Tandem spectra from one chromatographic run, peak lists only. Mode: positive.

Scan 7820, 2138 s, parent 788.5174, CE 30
- up to 10%: 506.2638 / 441.2370 / 327.2278 / 198.0899 / 186.0775 / 185.9907 / 167.9800 / 125.0007 / 86.0974
- 10 to 50%: 788.5181 / 185.0774
- over 50%: 184.0738

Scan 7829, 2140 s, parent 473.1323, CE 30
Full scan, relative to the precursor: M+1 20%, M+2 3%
- over 50%: 473.1272 / 405.3877 / 266.9420 / 88.0262 / 64.9921

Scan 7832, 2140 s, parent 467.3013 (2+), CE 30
- up to 10%: 221.1391 / 155.0995 / 124.0810 / 107.0712 / 102.0684 / 91.5958 / 91.5899
- 10 to 50%: 177.1122 / 149.1178 / 87.0448 / 80.0552 / 73.0292
- over 50%: 133.0864 / 89.0606

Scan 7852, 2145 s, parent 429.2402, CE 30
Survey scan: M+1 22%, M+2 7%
- over 50%: 327.0792 / 245.8279 / 124.9201 / 116.8965 / 92.0101

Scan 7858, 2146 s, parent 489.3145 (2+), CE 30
- up to 10%: 199.1259 / 131.0711 / 124.0812 / 102.0681 / 91.5891 / 80.0553
- 10 to 50%: 221.1380 / 177.1123 / 149.1175 / 91.5952 / 87.0446 / 73.0291
- over 50%: 133.0863 / 89.0605

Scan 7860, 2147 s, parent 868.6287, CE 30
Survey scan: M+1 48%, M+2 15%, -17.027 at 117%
- up to 10%: 505.9189 / 469.8091 / 428.1797 / 323.8458 / 176.9026 / 142.8644 / 99.1177 / 86.0971 / 83.0865 / 72.0895
- 10 to 50%: 592.5785 / 591.5728
- over 50%: 85.1020 / 71.0863

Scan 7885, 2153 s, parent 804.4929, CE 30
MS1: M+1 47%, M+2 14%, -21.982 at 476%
- up to 10%: 619.5638 / 524.2501 / 248.3025 / 201.9639 / 138.9241 / 129.9180
- 10 to 50%: 520.2192 / 183.9537
- over 50%: 804.4938

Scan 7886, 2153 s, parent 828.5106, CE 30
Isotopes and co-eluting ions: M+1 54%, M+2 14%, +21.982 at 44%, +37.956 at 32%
- 10 to 50%: 739.4509 / 619.8721 / 520.2748 / 478.2372 / 456.2137 / 379.2511 / 319.1946 / 109.1028 / 69.0709
- over 50%: 477.2305 / 337.2047 / 223.9729

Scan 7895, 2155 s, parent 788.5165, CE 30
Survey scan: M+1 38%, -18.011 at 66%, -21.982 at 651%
- up to 10%: 603.5333 / 504.2466 / 443.2544 / 439.2217 / 329.2439 / 325.2107 / 186.0782 / 185.9906 / 124.9379 / 86.0973
- 10 to 50%: 788.5189 / 185.0774 / 167.9797
- over 50%: 184.0736

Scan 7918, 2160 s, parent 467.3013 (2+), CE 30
- up to 10%: 221.1389 / 199.1246 / 155.0997 / 107.0708 / 102.0681
- 10 to 50%: 177.1124 / 149.1178 / 124.0808 / 91.5922 / 87.0446 / 80.0553 / 73.0291
- over 50%: 133.0862 / 89.0605

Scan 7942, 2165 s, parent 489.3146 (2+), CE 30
- up to 10%: 328.2563 / 327.2539 / 221.1380 / 155.0992 / 124.0808 / 80.0553
- 10 to 50%: 177.1124 / 149.1179 / 102.0681 / 91.5921 / 87.0449 / 73.0290
- over 50%: 133.0864 / 89.0606

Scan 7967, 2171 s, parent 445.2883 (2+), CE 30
- up to 10%: 359.0284 / 199.1258 / 102.0682
- 10 to 50%: 204.1326 / 203.1281 / 177.1126 / 149.1177 / 91.5962 / 91.5897 / 87.0450 / 80.0552 / 73.0290
- over 50%: 133.0864 / 89.0605

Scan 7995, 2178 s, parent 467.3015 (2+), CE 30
- up to 10%: 221.1405 / 199.1258 / 131.0703 / 90.0637 / 73.0656 / 73.0291
- 10 to 50%: 177.1124 / 149.1176 / 102.0682 / 91.5943 / 87.0450 / 80.0550
- over 50%: 133.0863 / 89.0605

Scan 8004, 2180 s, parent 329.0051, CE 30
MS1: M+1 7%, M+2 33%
- up to 10%: 282.0882 / 227.0164 / 176.9890 / 174.9923 / 167.1715 / 135.9809
- 10 to 50%: 184.9695 / 159.0415
- over 50%: 98.9847

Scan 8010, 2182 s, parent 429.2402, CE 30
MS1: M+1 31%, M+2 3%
- 10 to 50%: 327.0783 / 119.1718 / 114.5245 / 113.3334
- over 50%: 91.5913

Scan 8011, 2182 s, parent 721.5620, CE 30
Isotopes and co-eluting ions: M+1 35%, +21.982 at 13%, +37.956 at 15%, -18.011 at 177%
- 10 to 50%: 614.5486 / 596.5388 / 529.3298 / 235.7585 / 69.9813 / 69.9437
- over 50%: 148.0132

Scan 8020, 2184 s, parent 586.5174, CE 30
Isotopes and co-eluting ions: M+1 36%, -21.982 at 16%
- up to 10%: 71.0864
- 10 to 50%: 581.5221 / 577.0010 / 536.4449 / 407.1555 / 340.2912 / 285.2429 / 250.1395 / 109.1020 / 81.0705 / 69.0706
- over 50%: 586.5176

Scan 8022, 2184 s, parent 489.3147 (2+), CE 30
- up to 10%: 327.2526 / 221.1384 / 155.0990 / 131.0710 / 80.0551
- 10 to 50%: 177.1122 / 149.1174 / 102.0681 / 91.5960 / 91.5897 / 87.0445 / 73.0292
- over 50%: 133.0864 / 89.0605

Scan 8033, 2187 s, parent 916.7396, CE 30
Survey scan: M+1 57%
- up to 10%: 541.5295 / 198.0851 / 182.0580 / 149.1752 / 133.1011 / 123.1174 / 121.1014 / 109.1015 / 107.0861 / 95.0860 / 93.0706 / 89.0607 / 81.0706
- over 50%: 197.0810

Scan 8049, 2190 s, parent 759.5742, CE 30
- up to 10%: 618.5547 / 617.5476 / 185.0776 / 124.9999 / 95.0862 / 86.0972 / 81.0706
- over 50%: 184.0735

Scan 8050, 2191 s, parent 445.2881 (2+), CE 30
- up to 10%: 359.0298 / 124.0805 / 107.0711
- 10 to 50%: 203.1283 / 177.1120 / 155.0989 / 149.1179 / 102.0681 / 91.5904 / 87.0447 / 80.0553 / 73.0290
- over 50%: 133.0863 / 89.0605

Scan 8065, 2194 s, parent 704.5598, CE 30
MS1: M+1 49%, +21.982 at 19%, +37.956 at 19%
- 10 to 50%: 304.1466 / 214.2368 / 130.1321 / 128.1226 / 61.9393 / 58.9256
- over 50%: 97.1017 / 83.0864 / 71.0864 / 69.0705 / 57.0707

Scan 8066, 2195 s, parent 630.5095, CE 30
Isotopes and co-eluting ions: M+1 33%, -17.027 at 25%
- 10 to 50%: 500.0258 / 234.7660 / 147.1172 / 95.0859 / 81.0710 / 58.9865
- over 50%: 613.4811 / 367.2835 / 229.1967 / 173.1329 / 159.1170 / 145.1016 / 109.1019 / 69.0708

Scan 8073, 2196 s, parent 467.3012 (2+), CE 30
- up to 10%: 199.1252 / 155.0998 / 131.0708 / 107.0707 / 102.0679 / 91.5906 / 73.0291
- 10 to 50%: 221.1385 / 177.1121 / 149.1176 / 87.0452 / 80.0553
- over 50%: 133.0862 / 89.0605

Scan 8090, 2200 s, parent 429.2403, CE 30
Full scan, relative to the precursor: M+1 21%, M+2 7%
- over 50%: 327.0776 / 250.7589 / 90.9772 / 89.9076 / 68.0319

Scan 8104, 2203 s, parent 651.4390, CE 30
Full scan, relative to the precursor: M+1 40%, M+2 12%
- over 50%: 474.3892 / 277.9966 / 171.0397 / 133.0867 / 124.9158 / 89.0601 / 76.0154 / 73.1036

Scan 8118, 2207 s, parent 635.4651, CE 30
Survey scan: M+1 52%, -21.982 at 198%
- 10 to 50%: 508.4689 / 416.9516 / 339.2891 / 337.2737 / 327.1604 / 210.2502 / 147.1173 / 109.1021 / 95.0863 / 81.0708
- over 50%: 635.4678 / 69.0706

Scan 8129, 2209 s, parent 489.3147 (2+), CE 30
- up to 10%: 155.0992 / 149.1172 / 134.0901 / 131.0712 / 80.0552
- 10 to 50%: 221.1385 / 177.1121 / 124.0811 / 102.0684 / 91.5916 / 87.0450 / 73.0291
- over 50%: 133.0864 / 89.0605

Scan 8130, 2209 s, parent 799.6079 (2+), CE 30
- up to 10%: 811.6045 / 810.5906 / 788.6201 / 752.5336 / 751.5280 / 628.5359 / 606.5587 / 605.5544 / 504.3456 / 185.0771 / 124.9996
- 10 to 50%: 627.5337 / 146.9821
- over 50%: 184.0737

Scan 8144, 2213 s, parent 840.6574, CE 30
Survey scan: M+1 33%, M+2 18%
- 10 to 50%: 637.5261 / 627.5245 / 588.7010 / 505.6978 / 335.1672 / 320.2954 / 184.0744 / 146.9819 / 124.9391 / 95.0855
- over 50%: 772.5280 / 109.1021 / 67.0553

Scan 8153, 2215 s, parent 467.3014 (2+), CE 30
- up to 10%: 199.1260 / 134.0896 / 107.0711 / 102.0682 / 80.0553 / 73.0291
- 10 to 50%: 221.1392 / 177.1127 / 149.1174 / 124.0811 / 91.5929 / 87.0450
- over 50%: 133.0864 / 89.0606

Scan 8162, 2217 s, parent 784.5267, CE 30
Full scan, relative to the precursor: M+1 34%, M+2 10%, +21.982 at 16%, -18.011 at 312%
- 10 to 50%: 659.9014 / 302.0570 / 263.8500 / 218.2288 / 155.0031 / 152.8227 / 92.9777
- over 50%: 184.0737 / 179.9830

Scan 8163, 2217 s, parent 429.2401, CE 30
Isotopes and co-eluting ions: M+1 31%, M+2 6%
- over 50%: 361.2523 / 357.2516 / 327.0780 / 221.7500

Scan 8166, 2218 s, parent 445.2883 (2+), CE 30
- up to 10%: 359.0290 / 73.0291
- 10 to 50%: 221.1392 / 204.1317 / 177.1122 / 155.0995 / 149.1175 / 124.0814 / 102.0681 / 91.5956 / 87.0447
- over 50%: 203.1282 / 133.0865 / 89.0606

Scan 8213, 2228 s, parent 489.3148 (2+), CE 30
- up to 10%: 930.3642 / 327.2540 / 221.1381 / 155.0999 / 102.0679 / 73.0290
- 10 to 50%: 177.1125 / 149.1176 / 124.0807 / 91.5948 / 87.0446 / 80.0551
- over 50%: 133.0863 / 89.0605

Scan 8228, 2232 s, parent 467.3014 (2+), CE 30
- up to 10%: 760.6594 / 221.1387 / 134.0899 / 131.0710 / 124.0812 / 102.0682 / 91.5955 / 73.0291
- 10 to 50%: 177.1126 / 149.1174 / 87.0445 / 80.0553
- over 50%: 133.0864 / 89.0606

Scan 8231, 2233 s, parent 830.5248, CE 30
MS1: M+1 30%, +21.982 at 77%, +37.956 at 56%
- 10 to 50%: 785.5161 / 784.5137 / 741.4759 / 520.2663 / 519.2787 / 517.2587 / 475.2116 / 459.2167 / 309.0142 / 197.9862 / 179.9731 / 81.0703
- over 50%: 477.2332 / 197.0817

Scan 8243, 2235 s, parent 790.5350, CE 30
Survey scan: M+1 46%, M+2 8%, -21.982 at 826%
- up to 10%: 605.5483 / 506.2653 / 441.2374 / 186.0785 / 185.9902 / 167.9807 / 125.0004 / 86.0973
- 10 to 50%: 790.5340 / 185.0775
- over 50%: 184.0739

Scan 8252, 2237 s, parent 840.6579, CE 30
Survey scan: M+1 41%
- 10 to 50%: 343.2568 / 187.1525 / 184.0742 / 162.9564 / 129.1720 / 97.1014
- over 50%: 207.9981 / 109.1019 / 67.0549

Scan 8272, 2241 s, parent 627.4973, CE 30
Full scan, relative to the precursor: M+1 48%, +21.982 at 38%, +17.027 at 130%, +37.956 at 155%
- 10 to 50%: 281.0764 / 97.9070 / 97.1020 / 95.0863 / 89.0459 / 73.9741 / 72.0455 / 57.0710
- over 50%: 147.1171 / 119.0860 / 109.1024 / 83.0863

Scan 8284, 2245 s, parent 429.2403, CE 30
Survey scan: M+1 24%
- 10 to 50%: 201.4557 / 103.9132 / 91.5887 / 72.9160 / 65.5299 / 63.6801 / 63.5223 / 62.9336 / 50.1077
- over 50%: 91.5946

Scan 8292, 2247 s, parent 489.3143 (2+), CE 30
- up to 10%: 199.1258 / 131.0709 / 102.0681 / 80.0553
- 10 to 50%: 327.2533 / 221.1385 / 177.1121 / 149.1175 / 124.0809 / 91.5920 / 87.0447 / 73.0291
- over 50%: 133.0863 / 89.0605

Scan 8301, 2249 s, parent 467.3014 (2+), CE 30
- up to 10%: 221.1380 / 155.0996 / 134.0905 / 124.0809 / 121.1223 / 91.5936 / 80.0551 / 73.0290
- 10 to 50%: 177.1122 / 149.1173 / 102.0681 / 87.0448
- over 50%: 133.0863 / 89.0605

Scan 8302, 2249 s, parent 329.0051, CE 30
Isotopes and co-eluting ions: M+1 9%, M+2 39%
- up to 10%: 227.0171 / 176.9898 / 174.9926 / 122.9800 / 110.1125
- 10 to 50%: 184.9698 / 159.0421
- over 50%: 98.9848

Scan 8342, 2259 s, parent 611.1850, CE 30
- 10 to 50%: 418.9971 / 356.0690 / 355.0701 / 300.0628 / 299.0621 / 285.0092 / 282.2800 / 265.2722 / 252.2692 / 239.0951 / 167.0560 / 73.0477
- over 50%: 264.2689 / 91.0581

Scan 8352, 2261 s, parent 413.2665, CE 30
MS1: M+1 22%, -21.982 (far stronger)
- 10 to 50%: 413.2619 / 373.7259 / 246.3082 / 77.9502
- over 50%: 311.0610 / 269.0144 / 251.0044

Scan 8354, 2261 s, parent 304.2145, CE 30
- up to 10%: 199.1696 / 112.1206 / 71.0499
- 10 to 50%: 69.0707
- over 50%: 111.1174

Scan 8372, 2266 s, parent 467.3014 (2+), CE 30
- up to 10%: 221.1392 / 155.0988 / 134.0899 / 107.0711 / 90.0638 / 80.0551 / 73.0291
- 10 to 50%: 177.1121 / 149.1173 / 102.0680 / 91.5911 / 87.0447
- over 50%: 133.0862 / 89.0605

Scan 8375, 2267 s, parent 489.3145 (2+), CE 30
- up to 10%: 327.2513 / 221.1373 / 155.0995 / 149.1177 / 117.0912 / 102.0681 / 91.5968 / 80.0552 / 73.0290
- 10 to 50%: 177.1120 / 91.5915 / 87.0446
- over 50%: 133.0862 / 89.0604

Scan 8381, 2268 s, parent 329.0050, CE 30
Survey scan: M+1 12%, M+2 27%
- up to 10%: 227.0163 / 176.9899 / 174.9921 / 90.9769
- 10 to 50%: 184.9698 / 159.0421
- over 50%: 98.9847

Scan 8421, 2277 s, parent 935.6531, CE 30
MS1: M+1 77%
- over 50%: 821.1792 / 475.4048 / 314.6884 / 276.2675 / 171.2049

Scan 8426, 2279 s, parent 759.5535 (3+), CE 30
- up to 10%: 1988.7203 / 1267.8510 / 579.3583 / 361.0256 / 360.0277 / 359.0290 / 309.0069 / 301.0603 / 167.0556
- 10 to 50%: 759.5577 / 300.0632 / 299.0615 / 184.0733
- over 50%: 619.5657

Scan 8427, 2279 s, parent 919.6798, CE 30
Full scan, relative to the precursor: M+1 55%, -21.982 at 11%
- up to 10%: 155.9921 / 139.0018
- 10 to 50%: 689.5543
- over 50%: 919.6799

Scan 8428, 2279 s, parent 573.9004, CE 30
- up to 10%: 336.8028 / 318.7935 / 252.2329 / 234.8498 / 200.2119 / 165.0303 / 82.9964
- over 50%: 234.2218

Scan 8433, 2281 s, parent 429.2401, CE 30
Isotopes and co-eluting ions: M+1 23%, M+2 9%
- 10 to 50%: 190.8843
- over 50%: 327.0802 / 325.9139 / 263.1184 / 159.9145

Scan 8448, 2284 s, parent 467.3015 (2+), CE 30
- up to 10%: 221.1396 / 199.1259 / 107.0710 / 90.0636 / 80.0555 / 73.0290
- 10 to 50%: 177.1124 / 149.1176 / 124.0809 / 102.0683 / 91.5946 / 87.0447
- over 50%: 133.0862 / 89.0605

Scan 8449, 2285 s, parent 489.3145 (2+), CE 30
- up to 10%: 221.1384 / 199.1250 / 131.0705 / 102.0683 / 91.5950 / 80.0553
- 10 to 50%: 177.1127 / 149.1177 / 124.0811 / 107.0707 / 87.0446 / 73.0290
- over 50%: 133.0861 / 89.0604

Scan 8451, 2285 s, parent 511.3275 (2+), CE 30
- 10 to 50%: 935.6549 / 523.7117 / 324.5287 / 260.5487 / 177.1125 / 153.2720 / 149.1178 / 124.0816 / 102.0683 / 91.5934 / 90.9770 / 87.0447
- over 50%: 133.0862 / 89.0606

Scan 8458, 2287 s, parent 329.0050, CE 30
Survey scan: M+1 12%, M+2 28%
- up to 10%: 257.7306 / 227.0163 / 176.9892 / 174.9926 / 171.8593 / 112.8963 / 90.9772
- 10 to 50%: 184.9697 / 159.0423
- over 50%: 98.9847

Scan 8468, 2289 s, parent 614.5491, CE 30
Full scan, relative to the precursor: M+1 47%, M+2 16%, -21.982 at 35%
- up to 10%: 330.2843 / 302.3626 / 247.8068 / 155.1128
- over 50%: 614.5504

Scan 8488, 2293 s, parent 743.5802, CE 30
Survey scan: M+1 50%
- 10 to 50%: 603.5339 / 461.3248 / 295.9403 / 195.0986 / 122.1465 / 109.1021 / 83.0860 / 71.0866
- over 50%: 743.5743

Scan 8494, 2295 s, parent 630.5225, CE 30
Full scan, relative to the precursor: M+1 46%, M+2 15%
- over 50%: 501.0632 / 295.6901 / 135.8470 / 116.9220 / 64.0540

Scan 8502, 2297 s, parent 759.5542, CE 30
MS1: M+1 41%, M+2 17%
- 10 to 50%: 523.7964 / 424.4290 / 300.0596 / 292.1269 / 224.1008 / 97.9249 / 95.0863 / 91.0580 / 71.0864 / 69.0708
- over 50%: 619.5623 / 299.0633 / 184.0737 / 81.0707

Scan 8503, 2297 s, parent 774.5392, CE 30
- up to 10%: 731.5012 / 185.9908 / 185.0765 / 167.9798 / 124.9375 / 86.0972
- 10 to 50%: 774.5399
- over 50%: 184.0736

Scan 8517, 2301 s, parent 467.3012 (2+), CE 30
- up to 10%: 528.8043 / 283.1758 / 221.1388 / 102.0681 / 90.0636 / 87.0448 / 80.0552 / 73.0290
- 10 to 50%: 177.1127 / 155.0996 / 149.1179 / 91.5923
- over 50%: 133.0863 / 89.0606

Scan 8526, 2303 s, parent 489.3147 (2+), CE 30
- up to 10%: 327.2525 / 221.1390 / 155.0999 / 107.1839 / 107.0708 / 102.0681
- 10 to 50%: 177.1127 / 149.1178 / 124.0815 / 91.5939 / 87.0449 / 73.0291
- over 50%: 133.0863 / 89.0605

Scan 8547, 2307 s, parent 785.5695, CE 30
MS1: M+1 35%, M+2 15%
- up to 10%: 55.9149
- 10 to 50%: 642.8254 / 295.1020 / 266.1004 / 104.0859 / 92.8772
- over 50%: 184.0736

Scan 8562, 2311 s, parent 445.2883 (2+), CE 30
- up to 10%: 359.0310 / 204.1313 / 134.0893 / 131.0704 / 91.5911
- 10 to 50%: 203.1279 / 177.1129 / 155.0995 / 149.1174 / 102.0681 / 91.0580 / 87.0447
- over 50%: 133.0862 / 89.0605

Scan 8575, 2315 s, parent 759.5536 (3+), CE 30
- 10 to 50%: 1922.4561 / 1360.7070 / 1132.0931 / 991.7835 / 963.5316 / 759.5594 / 509.7960 / 377.0202 / 360.0294 / 359.0305 / 300.0625 / 167.0555
- over 50%: 299.0616 / 184.0738

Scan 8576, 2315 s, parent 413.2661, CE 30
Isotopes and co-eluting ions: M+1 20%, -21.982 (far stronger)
- 10 to 50%: 413.2653 / 226.9665 / 120.0812 / 103.9234
- over 50%: 311.0623 / 269.0142 / 251.0039

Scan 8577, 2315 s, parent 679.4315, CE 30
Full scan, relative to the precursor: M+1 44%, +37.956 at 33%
- up to 10%: 495.2693 / 234.0902 / 161.8037 / 142.0085 / 127.0729
- 10 to 50%: 512.2464 / 456.1842 / 455.1807 / 399.1170 / 139.0729
- over 50%: 511.2449

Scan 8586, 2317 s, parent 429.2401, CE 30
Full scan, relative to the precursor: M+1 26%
- 10 to 50%: 379.6850 / 302.0835 / 129.8371
- over 50%: 327.0781

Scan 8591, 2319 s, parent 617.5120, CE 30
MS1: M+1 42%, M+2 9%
- up to 10%: 82.9585 / 58.0898 / 51.9433
- 10 to 50%: 423.3873 / 200.0199
- over 50%: 617.5086

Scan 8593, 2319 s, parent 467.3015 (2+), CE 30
- up to 10%: 283.1747 / 221.1394 / 124.0813 / 107.0710 / 102.0682 / 91.5890 / 80.0550 / 73.0292
- 10 to 50%: 177.1126 / 149.1176 / 91.5951 / 87.0449
- over 50%: 133.0864 / 89.0605

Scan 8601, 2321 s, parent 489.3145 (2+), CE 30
- up to 10%: 899.0607 / 221.1386 / 199.1256 / 124.0811 / 80.0553
- 10 to 50%: 177.1123 / 155.0990 / 149.1178 / 102.0680 / 91.5919 / 87.0448 / 73.0290
- over 50%: 133.0862 / 89.0605

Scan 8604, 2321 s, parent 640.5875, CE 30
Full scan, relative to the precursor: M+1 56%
- 10 to 50%: 502.3055 / 245.3836 / 82.1926 / 72.5039 / 50.9494
- over 50%: 91.5920

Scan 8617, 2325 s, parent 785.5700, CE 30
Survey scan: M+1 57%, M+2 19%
- 10 to 50%: 393.4167 / 349.2205 / 339.7027 / 254.0287 / 132.9066 / 108.0298 / 71.0036 / 63.0669
- over 50%: 184.0732

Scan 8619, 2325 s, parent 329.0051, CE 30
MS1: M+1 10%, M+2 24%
- up to 10%: 227.0166 / 184.8332 / 176.9890 / 174.9929 / 114.8945 / 112.8966 / 90.9776
- 10 to 50%: 184.9691 / 159.0422
- over 50%: 98.9848

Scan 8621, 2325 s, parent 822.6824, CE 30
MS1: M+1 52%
- 10 to 50%: 601.5137 / 482.5817 / 341.2227 / 223.2846 / 122.9456 / 89.0777 / 81.0711 / 60.9169
- over 50%: 491.3765 / 109.1019 / 95.0860 / 67.0550

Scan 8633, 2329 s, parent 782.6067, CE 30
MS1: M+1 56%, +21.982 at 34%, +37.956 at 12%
- 10 to 50%: 728.9410 / 399.1365 / 189.1129 / 83.0866 / 57.0343
- over 50%: 227.1282 / 85.1017 / 71.0862 / 57.0708

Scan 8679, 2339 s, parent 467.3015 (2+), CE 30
- up to 10%: 221.1391 / 199.1266 / 146.0942 / 131.0710 / 124.0809 / 102.0683 / 80.0551
- 10 to 50%: 177.1124 / 149.1179 / 91.5910 / 87.0447 / 73.0292
- over 50%: 133.0863 / 89.0605

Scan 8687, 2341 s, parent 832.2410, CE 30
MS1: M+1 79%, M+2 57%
- 10 to 50%: 359.0299 / 356.0704 / 344.9773 / 285.0107 / 281.0515 / 209.1036 / 149.0455 / 73.0475
- over 50%: 355.0698 / 299.0612 / 239.0953 / 225.0430 / 167.0556 / 91.0581

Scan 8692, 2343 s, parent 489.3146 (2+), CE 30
- up to 10%: 938.2473 / 904.9219 / 327.2531 / 149.1165 / 146.0940 / 107.0711 / 102.0684 / 91.5920 / 80.0554 / 73.0291
- 10 to 50%: 177.1122 / 87.0448
- over 50%: 133.0863 / 89.0606

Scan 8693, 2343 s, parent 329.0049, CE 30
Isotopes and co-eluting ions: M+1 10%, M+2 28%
- up to 10%: 255.2393 / 227.0173 / 176.9897 / 174.9928 / 100.0369 / 90.9775
- 10 to 50%: 184.9696 / 159.0422
- over 50%: 98.9848

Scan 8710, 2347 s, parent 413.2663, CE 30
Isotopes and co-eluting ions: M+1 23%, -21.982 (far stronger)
- 10 to 50%: 413.2675 / 340.9570 / 301.1416 / 293.1993 / 226.9682 / 144.9172
- over 50%: 311.0619 / 269.0135 / 251.0034

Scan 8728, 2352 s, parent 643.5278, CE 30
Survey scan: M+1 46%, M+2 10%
- 10 to 50%: 453.0176 / 435.4865 / 261.2908 / 177.9010 / 155.9844 / 83.0861 / 66.8871
- over 50%: 643.5237

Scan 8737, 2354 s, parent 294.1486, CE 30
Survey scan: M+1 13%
- 10 to 50%: 234.9447 / 233.0840 / 191.0368 / 165.9924 / 163.9771 / 151.0742 / 151.0055 / 139.0727 / 102.9488 / 96.9223 / 90.9485 / 72.9377
- over 50%: 148.9899 / 130.9794

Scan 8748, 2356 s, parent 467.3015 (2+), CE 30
- up to 10%: 221.1390 / 199.1259 / 155.0989 / 134.0894 / 91.5959 / 80.0550
- 10 to 50%: 177.1123 / 149.1176 / 102.0681 / 91.5901 / 87.0446 / 73.0290
- over 50%: 133.0862 / 89.0604

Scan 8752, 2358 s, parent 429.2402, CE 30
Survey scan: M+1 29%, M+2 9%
- over 50%: 413.2138 / 327.0774 / 112.9966 / 79.9838 / 59.0276 / 54.9999

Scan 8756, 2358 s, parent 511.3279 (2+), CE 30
- up to 10%: 1020.5325 / 781.4271 / 396.0153 / 224.2062 / 134.0899
- 10 to 50%: 934.0241 / 290.5489 / 185.8933 / 177.1123 / 131.0710 / 91.5909 / 87.0450
- over 50%: 133.0863 / 89.0604

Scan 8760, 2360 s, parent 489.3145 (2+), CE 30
- up to 10%: 680.9239 / 221.1403 / 149.1179 / 122.9243
- 10 to 50%: 177.1122 / 155.0996 / 124.0813 / 102.0681 / 91.5913 / 87.0445 / 80.0552 / 73.0291
- over 50%: 133.0861 / 89.0605

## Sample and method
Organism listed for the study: Reticulitermes speratus
Acquired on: Q Exactive
Run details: organism: Reticulitermes speratus; isolate: WMC_MT548; tissue: Worker midgut content
